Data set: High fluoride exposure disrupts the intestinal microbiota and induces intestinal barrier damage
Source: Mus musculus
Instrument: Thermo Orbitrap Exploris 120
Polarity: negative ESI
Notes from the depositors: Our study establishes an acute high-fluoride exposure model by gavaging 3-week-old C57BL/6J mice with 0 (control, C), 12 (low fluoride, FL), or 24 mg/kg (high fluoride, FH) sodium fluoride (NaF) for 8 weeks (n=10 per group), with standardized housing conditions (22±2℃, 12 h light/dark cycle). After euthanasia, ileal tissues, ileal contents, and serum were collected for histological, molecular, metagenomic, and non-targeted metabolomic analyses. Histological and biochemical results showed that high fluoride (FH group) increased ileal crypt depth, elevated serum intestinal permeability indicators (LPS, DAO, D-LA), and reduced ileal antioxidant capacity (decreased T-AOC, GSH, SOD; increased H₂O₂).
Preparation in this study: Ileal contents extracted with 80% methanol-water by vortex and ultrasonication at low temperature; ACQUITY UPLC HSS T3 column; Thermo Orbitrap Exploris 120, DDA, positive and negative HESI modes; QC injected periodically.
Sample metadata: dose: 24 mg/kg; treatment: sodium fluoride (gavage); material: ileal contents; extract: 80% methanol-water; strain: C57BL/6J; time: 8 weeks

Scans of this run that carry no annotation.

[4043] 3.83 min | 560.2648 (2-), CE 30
-----
- 131.035,17
- 471.241,100
- 471.743,50
- 500.270,6
- 560.270,37
- 811.447,48
- 812.449,19
- 943.495,4
- 1075.530,40
- 1076.532,21
-----

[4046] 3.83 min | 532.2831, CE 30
-----
- 59.032,1
- 124.007,1
- 166.018,1
- 168.012,1
- 532.279,100
-----

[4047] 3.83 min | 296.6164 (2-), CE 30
-----
- 79.957,1
- 80.965,1
- 96.960,3
- 235.134,1
- 253.144,1
- 296.616,100
- 495.264,1
- 496.273,3
- 497.276,1
-----

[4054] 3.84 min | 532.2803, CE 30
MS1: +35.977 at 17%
-----
- 59.032,1
- 124.007,1
- 166.017,1
- 532.280,100
-----

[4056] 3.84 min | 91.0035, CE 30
-----
- 44.998,100
-----

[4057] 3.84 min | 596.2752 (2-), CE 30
-----
- 471.241,7
- 552.267,10
- 811.446,8
- 925.476,4
- 943.488,11
- 944.490,5
- 1087.530,15
- 1088.533,7
- 1147.552,100
- 1148.555,55
-----

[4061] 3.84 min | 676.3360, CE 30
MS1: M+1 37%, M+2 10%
-----
- 675.326,1
- 676.031,1
- 676.092,1
- 676.334,100
- 676.570,1
- 676.639,1
-----

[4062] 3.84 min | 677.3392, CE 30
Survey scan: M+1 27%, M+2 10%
-----
- 85.029,1
- 101.024,2
- 113.024,1
- 131.035,1
- 161.045,1
- 221.066,1
- 552.267,2
- 552.770,1
- 633.292,1
- 677.338,100
-----

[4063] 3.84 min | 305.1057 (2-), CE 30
-----
- 79.957,2
- 80.965,59
- 96.960,3
- 195.138,1
- 205.123,4
- 223.134,100
- 224.137,2
- 512.270,2
- 513.281,1
-----

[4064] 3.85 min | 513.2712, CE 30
-----
- 56.920,1
- 57.027,1
- 57.031,4
- 113.024,1
- 175.024,1
- 337.201,2
- 513.271,100
-----

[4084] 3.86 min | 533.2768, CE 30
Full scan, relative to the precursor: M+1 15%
-----
- 532.280,42
- 533.068,1
- 533.281,100
- 533.494,1
-----

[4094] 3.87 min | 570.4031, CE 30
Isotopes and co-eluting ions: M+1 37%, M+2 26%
-----
- 61.988,36
- 78.959,12
- 80.965,8
- 241.012,15
- 259.022,9
- 390.176,6
- 391.128,7
- 391.188,100
- 512.271,7
- 535.375,23
-----

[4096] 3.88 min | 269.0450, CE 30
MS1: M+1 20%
-----
- 74.025,1
- 269.045,100
-----

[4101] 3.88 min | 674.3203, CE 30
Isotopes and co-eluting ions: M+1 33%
-----
- 74.920,1
- 74.926,4
- 498.290,2
- 674.318,100
-----

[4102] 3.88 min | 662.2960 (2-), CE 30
-----
- 221.066,11
- 552.266,70
- 552.770,41
- 618.287,9
- 973.499,27
- 974.501,15
- 1219.574,90
- 1220.576,54
- 1279.596,100
- 1280.595,65
-----

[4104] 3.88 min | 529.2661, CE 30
-----
- 58.917,4
- 58.921,35
- 124.007,1
- 154.062,1
- 196.062,1
- 400.148,1
- 447.273,1
- 448.279,2
- 483.334,1
- 529.266,100
-----

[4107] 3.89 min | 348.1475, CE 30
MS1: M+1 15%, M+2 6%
-----
- 79.958,1
- 124.007,100
- 155.071,2
- 269.045,59
- 348.147,46
-----

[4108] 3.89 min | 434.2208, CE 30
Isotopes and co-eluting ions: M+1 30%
-----
- 79.957,1
- 80.965,2
- 124.007,1
- 152.996,1
- 206.085,1
- 274.182,1
- 278.106,1
- 336.147,1
- 364.144,1
- 434.221,100
-----

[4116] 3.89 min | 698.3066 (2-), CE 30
-----
- 150.185,4
- 179.056,5
- 221.066,9
- 633.294,4
- 1291.593,8
- 1292.597,4
- 1333.604,4
- 1351.615,100
- 1352.615,65
- 1353.605,9
-----

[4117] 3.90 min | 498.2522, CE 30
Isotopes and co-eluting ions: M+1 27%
-----
- 498.056,1
- 498.251,100
- 498.402,1
- 498.444,1
-----

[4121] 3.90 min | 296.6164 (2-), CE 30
-----
- 79.957,1
- 96.960,3
- 296.616,100
- 496.273,3
- 497.279,1
-----

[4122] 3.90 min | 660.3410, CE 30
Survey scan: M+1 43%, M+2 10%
-----
- 73.373,4
- 660.339,100
-----

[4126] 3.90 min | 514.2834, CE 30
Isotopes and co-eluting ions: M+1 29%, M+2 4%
-----
- 513.271,1
- 514.080,1
- 514.282,100
- 514.443,1
- 514.483,1
-----

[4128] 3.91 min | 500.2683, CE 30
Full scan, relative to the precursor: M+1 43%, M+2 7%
-----
- 124.007,1
- 500.264,100
-----

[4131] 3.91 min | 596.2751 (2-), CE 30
-----
- 471.241,68
- 471.742,32
- 552.267,82
- 552.768,45
- 811.447,43
- 943.488,100
- 944.490,43
- 1087.530,55
- 1147.552,65
- 1148.554,39
-----

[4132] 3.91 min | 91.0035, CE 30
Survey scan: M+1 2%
-----
- 44.998,100
-----

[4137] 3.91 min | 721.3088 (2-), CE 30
-----
- 150.184,4
- 221.067,4
- 411.161,3
- 545.279,3
- 721.305,10
- 1291.601,4
- 1333.615,3
- 1351.615,100
- 1352.615,63
- 1353.619,6
-----

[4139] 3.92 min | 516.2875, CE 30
-----
- 188.067,1
- 391.180,1
- 516.284,100
-----

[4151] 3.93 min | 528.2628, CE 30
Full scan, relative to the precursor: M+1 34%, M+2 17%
-----
- 124.007,1
- 528.262,100
-----

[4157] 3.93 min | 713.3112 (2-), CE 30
-----
- 148.408,4
- 148.518,3
- 667.382,4
- 1189.567,3
- 1275.600,4
- 1276.619,3
- 1317.622,3
- 1335.620,100
- 1336.621,59
- 1337.627,7
-----

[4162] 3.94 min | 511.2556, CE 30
-----
- 56.920,2
- 87.009,1
- 113.024,1
- 152.995,1
- 511.255,100
-----

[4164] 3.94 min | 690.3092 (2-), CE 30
-----
- 148.407,5
- 269.045,7
- 514.282,20
- 690.313,33
- 1189.599,3
- 1275.590,6
- 1317.614,4
- 1335.620,100
- 1336.620,66
- 1337.617,7
-----

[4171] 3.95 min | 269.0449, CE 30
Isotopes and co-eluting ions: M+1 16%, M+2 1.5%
-----
- 241.050,1
- 269.045,100
-----

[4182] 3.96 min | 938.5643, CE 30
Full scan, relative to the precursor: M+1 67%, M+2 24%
-----
- 514.283,100
- 515.286,11
- 516.285,5
-----

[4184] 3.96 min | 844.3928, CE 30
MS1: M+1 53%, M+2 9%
-----
- 423.272,2
- 514.283,100
- 515.287,6
-----

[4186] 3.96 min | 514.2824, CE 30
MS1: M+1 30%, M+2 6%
-----
- 514.080,1
- 514.282,100
- 514.443,1
- 514.483,1
-----

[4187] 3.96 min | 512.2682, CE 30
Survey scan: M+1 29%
-----
- 56.920,4
- 512.266,100
-----

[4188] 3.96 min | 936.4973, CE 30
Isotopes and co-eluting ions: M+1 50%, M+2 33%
-----
- 512.267,6
- 514.283,100
- 515.287,10
- 516.284,2
-----

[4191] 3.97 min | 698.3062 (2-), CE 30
-----
- 552.267,44
- 633.293,53
- 633.794,34
- 973.500,28
- 1105.542,35
- 1231.572,35
- 1291.593,100
- 1292.595,63
- 1351.616,66
- 1352.617,38
-----

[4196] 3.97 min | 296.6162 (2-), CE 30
-----
- 79.957,1
- 96.960,4
- 296.616,100
- 495.256,1
- 496.272,3
- 497.278,1
-----

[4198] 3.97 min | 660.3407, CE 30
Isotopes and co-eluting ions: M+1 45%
-----
- 171.006,1
- 568.203,2
- 642.163,1
- 660.340,100
-----

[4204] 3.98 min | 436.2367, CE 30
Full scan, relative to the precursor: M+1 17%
-----
- 80.965,1
- 336.148,1
- 436.236,100
-----

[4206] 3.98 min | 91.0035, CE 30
-----
- 44.998,100
-----

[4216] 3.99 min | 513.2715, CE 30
-----
- 56.920,2
- 57.031,4
- 235.292,1
- 513.271,100
-----

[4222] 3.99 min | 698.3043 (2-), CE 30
-----
- 552.267,42
- 552.767,28
- 633.293,54
- 633.799,32
- 973.497,29
- 1105.541,36
- 1231.573,29
- 1291.594,100
- 1292.597,49
- 1351.612,53
-----

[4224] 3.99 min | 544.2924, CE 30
-----
- 80.965,1
- 96.960,3
- 464.297,1
- 484.241,1
- 498.250,1
- 498.333,40
- 499.340,1
- 500.270,2
- 526.245,2
- 544.291,100
-----

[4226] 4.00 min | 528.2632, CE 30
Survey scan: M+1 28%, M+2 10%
-----
- 122.975,1
- 528.262,100
-----

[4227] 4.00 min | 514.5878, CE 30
-----
- 57.144,100
-----

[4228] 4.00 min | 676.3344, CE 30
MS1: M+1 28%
-----
- 500.290,1
- 603.171,2
- 604.174,1
- 605.168,2
- 641.144,1
- 676.335,100
-----

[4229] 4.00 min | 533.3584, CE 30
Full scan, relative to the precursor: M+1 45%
-----
- 532.279,1
- 533.274,30
- 533.359,100
- 533.524,1
-----

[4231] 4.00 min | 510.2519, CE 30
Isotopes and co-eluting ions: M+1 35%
-----
- 510.050,1
- 510.251,100
- 510.407,1
- 510.451,1
-----

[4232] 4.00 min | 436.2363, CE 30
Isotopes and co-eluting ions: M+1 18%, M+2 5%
-----
- 78.959,3
- 79.957,6
- 80.965,11
- 124.007,2
- 152.996,20
- 278.106,4
- 279.109,3
- 336.146,3
- 337.150,5
- 436.237,100
-----

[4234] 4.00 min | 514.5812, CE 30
-----
- 57.144,100
-----

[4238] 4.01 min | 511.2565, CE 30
-----
- 56.916,2
- 56.920,13
- 511.255,100
-----

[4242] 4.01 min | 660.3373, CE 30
-----
- 152.995,1
- 171.006,1
- 568.202,2
- 614.206,1
- 642.164,1
- 660.340,100
-----

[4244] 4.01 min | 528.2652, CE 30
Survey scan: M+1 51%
-----
- 122.976,1
- 510.251,1
- 528.262,100
-----

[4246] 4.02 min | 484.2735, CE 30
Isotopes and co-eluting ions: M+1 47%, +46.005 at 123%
-----
- 78.959,2
- 152.996,1
- 171.006,3
- 391.188,1
- 392.191,2
- 484.273,100
-----

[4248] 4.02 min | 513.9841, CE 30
-----
- 57.144,100
-----

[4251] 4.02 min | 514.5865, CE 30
-----
- 57.144,100
-----

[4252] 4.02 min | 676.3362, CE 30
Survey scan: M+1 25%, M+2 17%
-----
- 113.024,1
- 175.024,1
- 501.323,4
- 514.281,1
- 676.336,100
-----
